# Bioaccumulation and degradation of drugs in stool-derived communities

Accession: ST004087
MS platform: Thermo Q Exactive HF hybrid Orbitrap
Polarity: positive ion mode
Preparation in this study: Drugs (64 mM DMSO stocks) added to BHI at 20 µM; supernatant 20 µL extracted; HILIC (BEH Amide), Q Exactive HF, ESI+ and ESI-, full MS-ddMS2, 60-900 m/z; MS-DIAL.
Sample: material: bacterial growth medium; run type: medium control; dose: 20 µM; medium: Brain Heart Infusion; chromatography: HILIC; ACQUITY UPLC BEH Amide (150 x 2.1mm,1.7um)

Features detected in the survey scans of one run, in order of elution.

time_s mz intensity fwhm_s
156 128.0708 1.2e6 9
156 330.1298 1.2e6 2
156 472.2050 1.2e6 2
156 198.0973 1.0e6 3
156 291.1550 9.5e5 4
156 334.1973 9.5e5 5
156 479.2980 8.7e5 2
156 470.3339 8.4e5 4
156 111.5896 8.0e5 2
156 347.1562 7.9e5 2
156 215.0162 7.6e5 2
156 174.0873 7.3e5 4
156 144.0655 7.1e5 2
156 415.2191 7.1e5 4
156 561.2857 6.8e5 2
156 281.1132 6.7e5 2
156 329.2184 6.7e5 2
156 377.1928 6.5e5 3
156 291.1745 6.4e5 4
156 452.2485 6.0e5 2
156 417.2342 5.9e5 10
156 160.0969 5.8e5 2
156 369.1385 5.6e5 2
156 305.1343 5.4e5 2
156 463.2172 5.3e5 2
156 677.3985 5.0e5 2
156 380.1814 4.5e5 2
156 148.0604 4.0e5 4
156 89.0601 3.9e5 26
156 375.7632 3.8e5 4
156 208.1809 3.7e5 2
156 189.0870 3.5e5 4
156 488.2509 4.4e6 3
156 134.0812 4.1e6 2
156 207.0798 3.9e6 2
156 251.1061 3.0e6 2
156 603.3136 2.6e6 5
156 310.1761 1.8e6 2
156 345.2132 1.7e6 3
156 102.0553 1.5e6 2
156 395.2029 1.3e6 3
156 776.3464 1.1e6 2
156 430.2665 1.0e6 2
156 201.1234 9.5e5 7
156 365.1922 8.2e5 2
156 293.1131 7.3e5 2
156 542.2456 7.1e5 2
156 401.2394 6.7e5 3
156 227.1391 6.6e5 2
156 519.2296 6.4e5 2
156 739.4346 6.0e5 2
156 375.2241 5.7e5 2
156 180.0866 5.5e5 3
156 557.3295 4.9e5 3
156 378.1691 4.8e5 2
156 527.3192 4.7e5 3
156 277.1030 4.5e5 2
156 304.1701 4.3e5 2
156 322.1428 4.2e5 2
156 352.1797 4.0e5 4
156 139.0979 3.8e5 3
156 296.1970 3.7e5 2
156 413.2028 3.4e5 2
156 532.2435 3.3e5 2
156 454.2662 2.8e6 2
156 190.1073 1.9e6 3
156 391.1974 1.7e6 2
156 148.0427 1.2e6 2
156 664.3275 1.2e6 2
156 471.1889 9.9e5 3
156 337.1608 9.7e5 2
156 413.2393 8.7e5 4
156 429.2343 6.8e5 3
156 333.1559 5.7e5 2
156 316.1264 4.1e5 5
156 746.3720 4.1e5 2
156 470.2607 3.3e5 2
157 129.1023 3.4e6 2
157 304.1867 2.6e6 2
157 197.0895 1.7e6 2
157 373.2083 1.3e6 5
157 157.0972 8.2e5 2
157 471.2198 6.0e5 2
157 184.0716 5.6e5 2
157 210.0762 5.4e5 2
157 405.1798 4.3e5 2
157 284.1606 4.0e5 4
157 399.2239 3.4e5 3
157 283.1271 3.7e6 4
157 127.0503 3.3e6 2
157 351.1763 2.7e6 4
157 258.1448 2.4e6 2
157 387.2712 2.2e6 2
157 385.2194 2.2e6 2
157 401.2872 2.1e6 5
157 578.2491 2.0e6 2
157 302.1711 1.7e6 3
157 366.1775 1.1e6 2
157 152.0707 7.9e5 2
157 447.2441 7.9e5 3
